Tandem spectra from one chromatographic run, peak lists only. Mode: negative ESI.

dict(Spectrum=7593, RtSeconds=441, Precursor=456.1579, peaks=[(60.9925,17),(78.9614,17),(79.9560,17),(83.0489,20),(85.9997,17),(89.0232,17),(113.0207,20),(116.9339,20),(136.0116,20),(175.0202,40),(182.0140,100),(189.0443,40),(207.0503,40),(249.0637,40),(340.0082,20),(351.0840,20),(374.0317,20),(438.2617,40)])

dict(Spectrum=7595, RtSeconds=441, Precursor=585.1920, peaks=[(61.9876,100),(80.9176,67),(133.0143,67),(141.0094,33),(163.0384,33),(179.0533,100),(221.0645,67),(243.0503,33),(341.1000,33),(352.1512,33),(404.9691,33),(405.0738,33),(421.0703,67),(440.2970,33),(465.0938,33),(503.0738,67),(525.0834,33),(545.1301,67)])

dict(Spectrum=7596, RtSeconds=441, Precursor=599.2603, peaks=[(59.0158,43),(76.9760,43),(83.0105,43),(94.9803,100),(96.9627,43),(98.9572,43),(124.9695,43),(167.0045,43),(192.0530,43),(199.0091,43),(213.0277,43),(215.0941,43),(222.0476,43),(467.0020,50),(493.0068,50),(517.0541,50),(539.0900,50),(585.0816,50)])

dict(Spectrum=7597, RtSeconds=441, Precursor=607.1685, peaks=[(61.9898,100),(124.0037,50),(141.0195,50),(179.0458,50),(282.9427,50),(366.0597,50),(367.0794,50),(383.0653,50),(427.0636,50),(465.0907,50),(493.0692,50),(511.1403,100),(525.1188,100),(527.1044,50),(555.1403,50),(567.1711,100),(571.1070,100),(589.1200,50)])

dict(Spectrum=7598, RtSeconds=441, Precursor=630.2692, peaks=[(59.0158,43),(72.9982,43),(94.9775,43),(124.0131,50),(125.9975,50),(128.0374,43),(146.0500,43),(154.0539,43),(154.9937,43),(220.0043,43),(225.9998,43),(468.1294,50),(483.1867,100),(501.1781,50),(511.1403,50),(567.3518,50),(612.1495,50),(613.1896,100)])

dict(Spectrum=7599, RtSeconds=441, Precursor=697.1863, peaks=[(61.9898,25),(141.0094,25),(189.0366,21),(192.0277,21),(193.0417,50),(254.0900,21),(295.0953,25),(309.0876,21),(311.1763,21),(345.0591,21),(355.0369,21),(489.1888,25),(521.1107,25),(533.2004,25),(576.9857,25),(617.1805,100),(630.2397,50),(653.2542,75)])

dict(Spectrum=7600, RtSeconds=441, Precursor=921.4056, peaks=[(101.0215,21),(128.0326,21),(193.0358,21),(232.0373,21),(299.0312,21),(311.1639,21),(323.0123,21),(417.2093,21),(421.0559,21),(508.9726,21),(533.1907,25),(570.6940,21),(572.3032,21),(596.2120,25),(653.2290,50),(697.1555,50),(697.2743,100),(918.4285,25)])

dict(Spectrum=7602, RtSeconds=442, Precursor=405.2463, peaks=[(42.0005,21),(59.0147,50),(61.9909,100),(80.9644,21),(87.0074,21),(96.9752,21),(97.9713,21),(120.0160,21),(134.0064,21),(140.0017,21),(141.0111,50),(143.0157,21),(193.0963,50),(241.0039,25),(306.1717,25),(324.1827,25),(342.2066,25),(368.8721,50)])

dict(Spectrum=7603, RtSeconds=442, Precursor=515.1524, peaks=[(61.9887,100),(453.3372,4)])

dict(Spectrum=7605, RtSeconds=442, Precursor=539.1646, peaks=[(61.9909,20),(71.0128,17),(101.0271,60),(114.0299,20),(161.0421,60),(179.0571,80),(221.0603,20),(251.0726,20),(281.0807,20),(324.0942,20),(334.9998,20),(341.1052,100),(343.1327,20),(374.9781,20),(383.1340,40),(425.1142,20),(469.3068,20),(493.0411,20)])

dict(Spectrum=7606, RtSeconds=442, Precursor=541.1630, peaks=[(61.9898,21),(96.9627,50),(101.0243,25),(119.0404,25),(161.0474,50),(168.0340,21),(170.0438,21),(179.0608,100),(221.0519,25),(311.1614,25),(341.1000,50),(383.1148,50),(385.1199,25),(415.0392,25),(421.0674,50),(457.0941,25),(481.0669,25),(481.3073,25)])

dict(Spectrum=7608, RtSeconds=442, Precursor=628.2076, peaks=[(61.9898,7),(73.0307,6),(79.9610,6),(80.9657,6),(116.9324,6),(122.9792,7),(124.0037,100),(141.0145,6),(154.0487,6),(161.0403,6),(176.0647,6),(179.0571,6),(255.2247,6),(258.1584,6),(264.0305,6),(305.1054,7),(406.1351,7),(584.1030,7)])

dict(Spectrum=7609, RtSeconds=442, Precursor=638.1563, peaks=[(61.9865,100),(72.9934,43),(80.9619,43),(100.0422,43),(124.0099,50),(133.9918,100),(141.0128,50),(179.0495,43),(197.0020,43),(228.1025,43),(234.0496,43),(250.0627,43),(265.1368,43),(300.0357,100),(355.0713,50),(402.9863,50),(558.0878,50),(636.2089,50)])

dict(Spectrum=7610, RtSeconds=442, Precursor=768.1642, peaks=[(130.0648,86),(210.0823,86),(246.9325,86),(263.1133,86),(313.0284,86),(323.0199,86),(351.0524,86),(425.1374,86),(427.1740,86),(446.0837,86),(462.1103,86),(479.1239,86),(482.1062,86),(501.9838,86),(523.2141,86),(638.0854,100),(638.2274,100),(688.2087,100)])

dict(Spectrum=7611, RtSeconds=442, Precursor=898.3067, peaks=[(72.9970,43),(78.9576,43),(159.0296,43),(171.0054,43),(225.0101,43),(234.0496,43),(324.0385,43),(421.0588,43),(472.5546,43),(498.0684,43),(499.4807,43),(517.0510,43),(518.4931,43),(768.0972,50),(768.2335,100),(838.1086,50),(852.2934,50),(880.2904,50)])

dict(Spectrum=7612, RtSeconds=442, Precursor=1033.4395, peaks=[(351.0498,43),(353.0801,43),(357.1876,43),(496.1446,43),(535.1459,43),(583.1592,43),(589.1951,43),(638.1315,43),(669.8226,43),(729.2641,50),(781.2234,43),(798.2006,43),(821.1649,43),(830.2953,50),(831.0000,43),(898.2767,100),(913.2443,50),(935.2248,50)])

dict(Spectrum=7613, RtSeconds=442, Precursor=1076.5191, peaks=[(96.9585,33),(182.0424,29),(273.1435,29),(275.0909,29),(300.0673,29),(378.1523,29),(573.5377,29),(576.8676,29),(591.1342,29),(606.5091,29),(617.1282,29),(618.6023,29),(683.2738,33),(830.2589,33),(957.4363,33),(1032.4778,33),(1033.4127,100),(1058.4500,67)])

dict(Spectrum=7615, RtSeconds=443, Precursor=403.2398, peaks=[(61.9887,100),(82.0301,12),(89.0246,12),(91.0541,12),(96.9613,14),(99.0048,12),(113.0222,14),(124.0052,12),(131.0379,12),(144.0292,12),(145.0700,12),(146.0500,12),(152.0736,12),(162.9918,12),(175.0481,12),(185.0467,14),(340.1949,14),(359.1397,14)])

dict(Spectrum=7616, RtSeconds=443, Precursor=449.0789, peaks=[(61.9898,75),(62.9908,21),(78.9152,25),(80.9632,21),(83.0092,21),(85.0328,21),(87.0127,25),(88.0144,21),(96.9613,21),(113.0207,25),(115.0029,50),(119.0343,25),(175.0239,25),(329.0004,25),(338.1891,25),(368.2328,50),(386.2376,100),(431.1216,25)])

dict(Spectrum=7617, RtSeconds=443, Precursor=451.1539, peaks=[(78.9127,50),(79.9573,43),(80.9151,100),(87.0087,43),(98.0381,43),(113.0237,43),(114.0539,43),(124.0052,50),(176.0274,50),(225.1556,50),(243.0087,50),(249.0526,50),(330.9993,50),(367.2626,50),(371.1022,50),(391.0387,50),(433.1197,50),(433.3098,50)])

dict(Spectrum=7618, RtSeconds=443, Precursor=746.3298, peaks=[(60.9926,43),(95.9538,43),(116.9279,43),(128.0310,43),(141.0145,50),(175.0295,43),(189.0347,43),(225.0902,43),(234.1184,43),(255.1394,43),(265.1071,43),(273.1620,43),(276.0941,43),(285.9884,43),(451.3288,100),(595.2208,50),(595.7078,50),(687.1658,50)])

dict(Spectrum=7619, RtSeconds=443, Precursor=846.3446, peaks=[(192.0297,17),(229.0820,17),(260.1084,17),(284.1282,17),(300.0625,17),(341.0326,17),(341.2169,17),(342.1546,20),(356.9832,17),(357.9955,17),(539.1619,20),(599.1736,20),(643.2217,100),(746.2650,20),(786.1017,20),(802.2555,20),(828.2112,20),(843.6303,20)])

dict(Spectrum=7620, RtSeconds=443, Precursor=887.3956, peaks=[(109.0376,7),(169.0009,7),(275.0839,7),(321.0881,7),(341.1027,7),(383.1176,9),(503.0644,7),(519.0437,7),(548.1398,7),(549.1339,7),(643.2181,17),(654.2603,26),(706.2535,9),(707.2997,9),(797.0933,9),(846.2896,100),(846.8334,9),(869.3340,17)])

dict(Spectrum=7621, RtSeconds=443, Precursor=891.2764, peaks=[(121.9963,29),(142.0611,29),(190.9795,29),(231.0793,29),(279.0699,29),(321.1234,29),(325.2058,29),(372.0720,29),(391.9173,29),(457.2504,29),(483.9253,29),(489.0458,29),(501.0712,29),(536.6457,29),(654.2244,33),(708.9488,33),(873.2955,33),(887.3552,100)])

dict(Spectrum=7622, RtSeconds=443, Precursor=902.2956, peaks=[(143.0544,86),(335.1773,86),(336.0346,86),(398.1964,86),(399.0802,86),(491.1583,86),(500.0179,86),(601.1118,86),(606.2808,86),(610.1797,86),(613.2349,86),(679.1512,86),(682.2090,86),(697.0591,86),(718.1495,86),(719.7811,86),(842.2635,100),(891.2316,100)])

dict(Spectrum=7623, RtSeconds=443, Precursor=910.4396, peaks=[(72.9946,21),(380.1307,21),(387.0721,21),(406.1153,21),(568.0952,21),(626.1750,21),(627.3959,21),(634.4379,21),(689.2746,25),(702.2668,25),(746.3303,100),(790.2284,21),(819.6596,21),(820.0298,21),(866.3905,75),(901.3752,25),(902.2656,50),(902.3923,25)])

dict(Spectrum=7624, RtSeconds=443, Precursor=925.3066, peaks=[(61.9876,43),(421.0703,50),(503.1117,43),(519.0981,43),(588.6699,43),(609.1943,43),(647.0195,43),(656.9554,43),(664.1211,43),(669.1064,43),(746.3149,50),(793.3049,43),(804.1513,43),(805.1917,43),(865.3112,100),(907.2789,50),(907.3890,50),(910.3588,100)])

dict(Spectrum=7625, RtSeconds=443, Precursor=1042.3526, peaks=[(142.0175,86),(215.9812,86),(335.0975,86),(343.0312,86),(537.1179,86),(541.4419,86),(615.2584,86),(706.1266,86),(711.3381,100),(739.3670,86),(741.1487,86),(766.2600,86),(778.2451,86),(888.3392,100),(925.2255,100),(936.0889,100),(982.2413,100),(1032.0399,100)])

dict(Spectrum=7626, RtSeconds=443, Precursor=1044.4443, peaks=[(124.0099,43),(158.0176,43),(372.0530,43),(538.3170,43),(539.1357,43),(593.2408,43),(628.0543,43),(643.2680,43),(660.1289,43),(721.2938,43),(727.2314,43),(787.2644,43),(824.7408,43),(967.3412,50),(1004.3329,50),(1004.8362,50),(1042.2998,50),(1042.4360,100)])

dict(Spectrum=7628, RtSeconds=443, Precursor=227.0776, peaks=[(56.9941,29),(59.0136,100),(68.9975,67),(78.9651,33),(79.9610,29),(80.9139,29),(85.0549,29),(96.9710,33),(99.0439,29),(102.0609,33),(109.0464,29),(112.0562,29),(121.0683,29),(128.0406,33),(142.0694,29),(145.0988,29),(148.9703,67),(208.9392,67)])

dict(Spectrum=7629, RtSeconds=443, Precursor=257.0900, peaks=[(40.0208,4),(41.9978,17),(58.0278,4),(59.0168,4),(69.0337,4),(81.0353,13),(82.0657,9),(83.0489,63),(100.0773,13),(108.0435,4),(112.0785,4),(113.0611,4),(125.0717,9),(126.0590,9),(127.0392,13),(130.0873,100),(178.9800,13),(195.1601,9)])

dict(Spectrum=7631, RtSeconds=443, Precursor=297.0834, peaks=[(59.0125,43),(61.9887,50),(73.0235,43),(78.9601,43),(80.9164,43),(94.9789,50),(102.0552,43),(111.0810,43),(117.0023,50),(119.0481,43),(122.9652,50),(128.0406,100),(135.0382,43),(138.0415,43),(166.0380,50),(168.0304,100),(183.0145,50),(264.9973,50)])

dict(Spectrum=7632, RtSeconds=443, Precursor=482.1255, peaks=[(72.9970,17),(87.0166,17),(97.0458,17),(109.0406,17),(110.9773,17),(128.0326,20),(143.0460,20),(160.0041,20),(175.0090,20),(180.0796,20),(197.0533,20),(210.0844,20),(272.0970,20),(297.1581,20),(304.0631,20),(306.0709,100),(421.1367,20),(438.1059,20)])

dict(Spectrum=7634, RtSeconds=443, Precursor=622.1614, peaks=[(80.9164,21),(83.0105,21),(96.9641,25),(116.9354,21),(117.9314,21),(124.0021,25),(137.9672,21),(141.0111,21),(149.0475,21),(168.9917,21),(200.0512,50),(282.0286,25),(300.0333,75),(339.0864,50),(458.0501,25),(501.9965,25),(542.1681,100),(560.1879,25)])

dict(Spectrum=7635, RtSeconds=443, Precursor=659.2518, peaks=[(59.0147,17),(61.9887,40),(111.0114,40),(142.0527,20),(155.0042,40),(207.0119,40),(298.0794,17),(338.1425,40),(458.0561,17),(465.1999,17),(476.9118,17),(596.4180,60),(615.2097,20),(622.1270,40),(623.2352,20),(641.2380,60),(650.1904,20),(659.2554,100)])

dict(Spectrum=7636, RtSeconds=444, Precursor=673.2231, peaks=[(59.0136,43),(61.9898,100),(87.0061,43),(101.0215,43),(103.0385,43),(154.9693,43),(182.9955,43),(203.0238,43),(221.0896,43),(224.0435,43),(464.1820,50),(482.1185,50),(593.2442,100),(596.4008,100),(610.4054,50),(629.1959,50),(641.2451,50),(659.2122,50)])

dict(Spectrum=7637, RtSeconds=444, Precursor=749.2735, peaks=[(124.0068,43),(138.9859,43),(141.0211,43),(180.0608,43),(204.9929,43),(210.0416,43),(265.1368,43),(297.1508,100),(377.0273,50),(407.0334,50),(568.9664,50),(569.1105,100),(585.0884,50),(587.2047,50),(629.0056,50),(673.1876,100),(673.3334,50),(689.0090,50)])

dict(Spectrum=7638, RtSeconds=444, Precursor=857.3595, peaks=[(112.9789,17),(154.0557,17),(175.0127,20),(294.0582,17),(326.9085,17),(334.0745,17),(353.0801,17),(357.0124,17),(369.0584,17),(403.0569,17),(406.1068,17),(432.1697,17),(458.0531,17),(466.9565,17),(497.1530,100),(513.1599,17),(523.1659,17),(813.3190,20)])

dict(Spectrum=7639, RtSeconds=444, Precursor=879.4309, peaks=[(116.9294,50),(119.0343,43),(141.0161,43),(157.0492,43),(290.0571,43),(305.1202,43),(352.9877,43),(369.0665,43),(391.0415,43),(396.0931,43),(419.1146,43),(440.1230,43),(485.1441,43),(497.1656,50),(596.1400,43),(813.2629,50),(839.7734,50),(857.2937,100)])

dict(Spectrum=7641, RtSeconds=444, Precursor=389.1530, peaks=[(59.0136,67),(61.9887,100),(63.9434,29),(74.0223,29),(85.0328,29),(89.0404,29),(101.0440,29),(115.0134,29),(116.9278,29),(117.9283,29),(126.0542,29),(128.0341,33),(138.0612,29),(141.0211,29),(149.0148,29),(223.0286,33),(297.0562,33),(371.1372,33)])

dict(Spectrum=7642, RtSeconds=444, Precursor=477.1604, peaks=[(61.9876,100),(101.0228,86),(113.0281,100),(118.0122,86),(118.9208,86),(145.0564,86),(146.0499,86),(149.0079,86),(150.0458,86),(159.0030,86),(166.0161,86),(168.0740,86),(173.0087,86),(178.0430,86),(191.0221,86),(207.0947,86),(227.0636,86),(269.1032,100)])

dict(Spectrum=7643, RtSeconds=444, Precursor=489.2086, peaks=[(59.0082,33),(59.9130,29),(61.9887,67),(73.9933,29),(85.0289,33),(88.9847,29),(96.9668,29),(116.9247,33),(128.0341,33),(193.0377,33),(289.0096,33),(324.9446,33),(339.1250,33),(346.8887,33),(346.9986,33),(391.0524,33),(426.2941,100),(471.1532,33)])

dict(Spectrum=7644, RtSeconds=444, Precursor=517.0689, peaks=[(61.9887,100),(72.9934,21),(78.9164,21),(104.0380,21),(122.9729,21),(131.0378,25),(175.0145,25),(254.9979,25),(259.1346,25),(269.0156,25),(330.9889,25),(341.0142,75),(359.0224,50),(401.0391,25),(407.0501,25),(454.2950,50),(489.1419,25),(499.1601,25)])

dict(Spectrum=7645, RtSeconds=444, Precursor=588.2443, peaks=[(61.9920,33),(135.9672,33),(220.0167,29),(235.0740,33),(243.0085,29),(249.0658,29),(250.0670,29),(252.9911,29),(257.0711,29),(340.9857,33),(381.1449,67),(499.1884,33),(511.1400,33),(514.2425,33),(517.0283,33),(525.3182,33),(552.1938,100),(570.1969,100)])

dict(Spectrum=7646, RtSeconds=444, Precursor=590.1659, peaks=[(102.0040,43),(121.0048,43),(132.0322,43),(138.0563,43),(146.0431,43),(157.0544,43),(175.0257,50),(188.0504,43),(218.0098,43),(256.0964,43),(275.0791,43),(276.0682,43),(294.2749,43),(437.1443,100),(457.1630,50),(475.2343,50),(572.1987,100),(588.1957,50)])

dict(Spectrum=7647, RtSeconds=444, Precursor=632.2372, peaks=[(61.9920,43),(83.0117,43),(99.0103,43),(119.0358,43),(126.0021,43),(126.9108,43),(138.9643,43),(141.0194,50),(179.0551,50),(452.1410,50),(468.1017,50),(470.1563,100),(552.2532,50),(569.3885,100),(572.1483,50),(588.0560,50),(590.1195,50),(590.2527,50)])

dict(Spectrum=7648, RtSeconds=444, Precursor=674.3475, peaks=[(61.9887,100),(84.0443,29),(98.0269,29),(101.0299,29),(111.0217,29),(124.0083,29),(169.0556,29),(179.0457,33),(193.0338,29),(218.0119,29),(229.0712,29),(572.1987,33),(576.1081,67),(594.2609,33),(611.3915,33),(630.2888,33),(632.1989,67),(656.3248,33)])

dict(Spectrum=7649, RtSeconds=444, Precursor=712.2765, peaks=[(61.9854,100),(141.0094,43),(154.0608,43),(167.0099,43),(179.0701,43),(193.0260,43),(203.1699,43),(204.0542,43),(207.0117,50),(274.0615,43),(386.0883,50),(523.1688,100),(624.2245,100),(674.2012,50),(674.3179,50),(690.1821,50),(694.1159,50),(694.2233,100)])

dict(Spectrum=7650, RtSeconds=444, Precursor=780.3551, peaks=[(141.0177,50),(229.0776,43),(241.0016,43),(272.0598,43),(276.0846,100),(310.0863,43),(311.1563,43),(339.0034,43),(353.0641,43),(362.0804,43),(404.1520,43),(490.2552,43),(496.1443,43),(523.1721,50),(554.0181,43),(557.9049,43),(584.1198,43),(608.1573,43)])

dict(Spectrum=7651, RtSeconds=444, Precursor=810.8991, peaks=[(71.0128,21),(128.0373,21),(142.0459,21),(171.0053,21),(220.0209,21),(263.0243,25),(267.0807,21),(307.0377,21),(353.1961,21),(370.2254,21),(372.9669,21),(535.2107,100),(579.2358,50),(715.0793,25),(775.0490,50),(780.2964,50),(793.0115,25),(793.3281,25)])

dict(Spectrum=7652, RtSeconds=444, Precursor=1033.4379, peaks=[(114.9923,43),(331.0247,43),(363.1133,43),(369.0555,50),(502.9727,43),(519.0370,43),(525.1926,43),(551.9230,43),(580.9891,43),(590.2015,43),(591.0314,43),(657.0486,43),(661.0676,43),(729.2561,50),(738.1749,43),(810.8437,50),(811.3279,100),(830.3110,100)])

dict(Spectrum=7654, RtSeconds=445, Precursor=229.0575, peaks=[(42.0005,29),(59.0114,29),(61.9898,29),(71.0187,29),(78.9576,100),(82.0670,29),(83.0527,33),(84.0585,29),(98.0200,29),(99.0467,29),(102.0495,33),(107.0627,29),(122.0273,29),(122.9761,33),(125.1031,29),(167.0208,33),(167.1389,67),(211.1264,33)])

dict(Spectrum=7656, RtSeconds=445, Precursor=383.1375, peaks=[(59.0136,100),(60.9958,29),(61.9931,29),(68.0135,29),(71.0152,33),(72.9922,67),(78.9201,29),(89.0285,33),(101.0285,67),(113.0252,100),(129.0204,67),(134.0422,100),(143.0173,33),(157.0192,33),(161.0438,33),(167.0335,33),(175.0238,33),(193.0436,33)])

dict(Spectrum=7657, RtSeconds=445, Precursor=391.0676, peaks=[(59.0168,67),(61.9887,100),(71.0175,67),(72.9958,33),(89.0245,67),(101.0229,33),(113.0237,67),(133.0159,67),(155.0024,33),(157.0157,33),(193.0358,100),(215.0219,33),(235.0417,100),(257.0351,33),(289.0216,67),(313.0183,33),(328.1750,33),(331.0299,67)])

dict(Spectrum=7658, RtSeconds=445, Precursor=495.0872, peaks=[(61.9931,4),(73.0234,4),(85.0302,4),(87.0061,39),(89.0232,4),(103.0385,13),(113.0282,13),(115.0044,4),(129.0188,4),(131.0346,17),(133.0094,4),(157.0157,17),(173.0125,4),(175.0276,100),(193.0319,33),(217.0337,4),(331.0350,8),(351.0471,17)])

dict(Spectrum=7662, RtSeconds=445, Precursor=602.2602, peaks=[(61.9876,100),(73.0006,29),(89.0232,29),(96.9599,33),(101.0271,33),(115.0014,29),(161.0474,33),(165.0796,29),(177.0712,33),(179.0533,29),(193.0436,33),(319.1118,33),(381.1478,67),(426.1086,33),(501.1717,33),(539.3347,33),(540.1737,33),(584.2626,33)])

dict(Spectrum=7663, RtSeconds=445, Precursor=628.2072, peaks=[(59.0157,5),(79.9560,10),(81.9601,4),(106.9871,4),(122.0583,4),(122.9745,10),(124.0068,100),(124.8815,4),(175.0331,4),(176.0591,4),(214.0997,4),(226.0399,4),(254.1302,4),(268.0531,4),(271.1381,4),(300.0356,5),(331.0324,4),(602.2250,10)])

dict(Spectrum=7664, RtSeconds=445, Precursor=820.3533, peaks=[(83.0450,86),(154.9780,86),(257.1771,86),(265.0887,86),(316.0290,86),(322.1389,86),(328.1393,86),(368.1248,86),(421.0702,86),(450.1144,86),(458.1462,100),(462.9897,86),(518.0099,86),(580.0682,86),(592.2450,86),(614.9899,86),(615.1537,86),(760.2382,100)])

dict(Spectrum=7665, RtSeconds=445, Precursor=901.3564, peaks=[(78.9663,43),(141.0128,43),(142.0593,43),(156.9787,43),(175.0276,43),(179.0476,50),(233.0338,43),(247.9294,43),(278.0941,43),(362.0377,43),(369.0502,43),(399.1025,43),(470.7783,43),(536.1931,43),(580.1122,43),(820.3152,100),(841.2725,50),(883.3448,50)])

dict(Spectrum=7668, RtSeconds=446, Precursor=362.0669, peaks=[(61.9876,100),(69.0337,21),(78.9613,25),(86.0270,21),(95.0570,21),(96.9696,25),(108.0523,21),(109.0420,21),(116.0436,21),(123.0602,21),(124.0412,21),(139.0521,25),(153.0230,50),(170.0529,75),(200.0452,25),(208.0726,25),(242.0959,25),(299.1891,25)])

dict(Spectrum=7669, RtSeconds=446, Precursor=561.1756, peaks=[(59.0114,21),(61.9865,25),(101.0257,25),(127.0011,25),(157.0527,21),(163.0115,21),(175.0368,21),(179.0551,25),(200.0472,75),(217.0005,25),(247.0782,25),(291.0703,100),(381.0901,50),(399.0857,75),(446.2350,25),(471.0924,25),(498.1874,25),(525.2797,25)])

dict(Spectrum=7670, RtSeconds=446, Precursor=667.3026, peaks=[(124.0052,50),(154.0469,50),(179.0551,50),(259.0171,50),(277.0592,50),(297.1508,100),(334.0795,50),(385.0591,50),(399.0800,50),(423.1490,43),(444.0824,43),(445.0602,43),(451.0988,50),(458.1041,43),(463.9972,43),(470.2479,43),(482.9704,43),(491.0958,50)])

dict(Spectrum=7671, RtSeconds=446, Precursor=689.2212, peaks=[(152.1880,21),(168.0358,21),(185.0084,21),(186.0497,21),(187.1382,21),(237.0994,21),(265.0475,21),(301.0564,21),(306.0733,50),(312.0370,21),(331.0247,21),(337.0709,21),(353.1064,21),(355.0951,21),(511.1815,100),(565.1780,25),(609.2253,25),(645.2618,25)])

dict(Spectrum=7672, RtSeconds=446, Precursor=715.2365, peaks=[(78.9613,43),(126.0116,43),(137.0575,43),(157.0157,43),(189.0018,43),(211.1060,43),(239.0661,43),(251.0726,43),(257.0712,43),(288.0763,43),(333.0426,50),(511.1751,50),(635.2238,50),(655.1339,50),(689.2117,100),(689.3482,50),(697.1146,50),(697.2259,50)])

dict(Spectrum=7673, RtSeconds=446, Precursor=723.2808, peaks=[(101.0243,50),(115.0119,43),(119.0312,43),(160.0289,43),(161.0563,50),(179.0570,50),(281.0759,50),(341.0922,100),(383.1202,100),(425.1402,50),(471.1076,50),(503.1494,100),(543.0812,50),(581.1484,50),(603.1324,50),(660.3309,50),(663.2230,100),(715.2787,50)])

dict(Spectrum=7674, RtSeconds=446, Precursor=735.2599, peaks=[(59.0136,86),(182.0936,86),(190.0193,86),(200.0273,86),(230.0721,86),(245.1118,86),(261.9997,86),(265.1390,86),(267.0555,86),(274.9277,86),(310.1186,86),(341.1104,86),(354.1582,86),(370.0497,86),(425.1373,100),(675.2490,100),(717.2872,100),(723.2990,100)])

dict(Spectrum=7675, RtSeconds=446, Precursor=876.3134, peaks=[(124.0115,86),(170.9980,86),(179.0495,100),(184.0616,86),(249.0659,86),(266.0987,86),(298.9169,86),(394.0707,86),(466.9624,86),(476.0435,86),(503.2124,86),(509.0327,86),(517.9907,86),(528.0952,86),(532.1429,86),(589.1608,86),(610.3497,86),(735.1618,100)])

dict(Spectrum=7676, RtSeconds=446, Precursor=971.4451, peaks=[(96.9682,86),(141.0078,100),(157.0140,86),(204.0583,86),(228.1194,86),(278.0659,86),(345.0173,86),(347.0170,86),(399.0969,86),(421.0760,86),(427.5254,86),(467.0930,86),(476.0711,86),(513.1310,86),(531.1223,86),(871.2491,100),(876.2712,100),(911.1431,100)])

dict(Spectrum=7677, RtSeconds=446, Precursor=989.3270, peaks=[(171.9826,43),(177.0356,43),(250.9345,43),(352.0694,43),(463.1227,43),(477.1786,43),(517.0828,43),(564.1995,43),(608.2649,43),(633.0438,43),(658.9702,43),(665.2005,43),(665.8060,43),(869.1763,50),(929.0848,50),(940.7293,50),(941.1992,50),(971.3837,100)])

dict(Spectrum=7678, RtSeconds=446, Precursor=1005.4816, peaks=[(124.0068,86),(166.0108,86),(168.9826,86),(314.0933,86),(368.0843,86),(383.1202,86),(425.1228,86),(482.1832,86),(500.1686,86),(543.1271,86),(587.0342,86),(592.6965,86),(673.6942,86),(854.6908,86),(872.6101,86),(945.1482,100),(961.3056,100),(989.3580,100)])

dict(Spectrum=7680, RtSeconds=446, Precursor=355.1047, peaks=[(80.9164,43),(83.0489,50),(85.0380,50),(88.0447,43),(96.9669,50),(103.1398,43),(113.0252,50),(127.0407,43),(130.0905,43),(139.9185,43),(161.0456,50),(223.8059,50),(224.0120,50),(224.2181,50),(225.9005,50),(226.1287,50),(226.8160,100),(228.0898,50)])

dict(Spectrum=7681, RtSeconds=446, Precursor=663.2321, peaks=[(97.0250,33),(119.0343,29),(124.0005,29),(161.0510,67),(171.0293,29),(179.0608,33),(191.0436,29),(203.9981,29),(281.1207,29),(282.0357,29),(298.0429,29),(341.1052,100),(383.1148,33),(443.1353,67),(499.0568,33),(619.3295,33),(645.1476,33),(663.2267,100)])

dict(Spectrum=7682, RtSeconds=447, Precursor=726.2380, peaks=[(61.9876,100),(100.0380,43),(141.0195,43),(158.9942,43),(161.0421,43),(179.0552,100),(182.0386,43),(200.1327,43),(341.0948,50),(342.1130,50),(364.1076,50),(383.1313,50),(503.1526,50),(543.1632,50),(663.2340,50),(663.3932,50),(666.2377,50),(682.2567,50)])

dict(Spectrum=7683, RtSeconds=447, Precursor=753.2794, peaks=[(61.9887,100),(72.9934,21),(116.9689,21),(124.0084,21),(135.0316,21),(161.0438,50),(179.0608,50),(221.0707,21),(231.9988,21),(282.0357,21),(284.8914,21),(287.9714,21),(304.1096,21),(311.1763,21),(364.1183,25),(425.1171,25),(504.2060,25),(726.2047,50)])

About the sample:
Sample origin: Haliotis discus hannai
Acquired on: ABI Sciex 5600 TripleTOF
Sample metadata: treatment: 31 °C acute heat for 3 hours; material: hepatopancreas; method: negative ion mode, HILIC; acclimation: 30 °C for 62 days; chromatography: HILIC; Acquity UPLC BEH Amide (100 x 2.1mm, 1.7µm); heat exposure: group H exposure to 31°C for 3hours
Study: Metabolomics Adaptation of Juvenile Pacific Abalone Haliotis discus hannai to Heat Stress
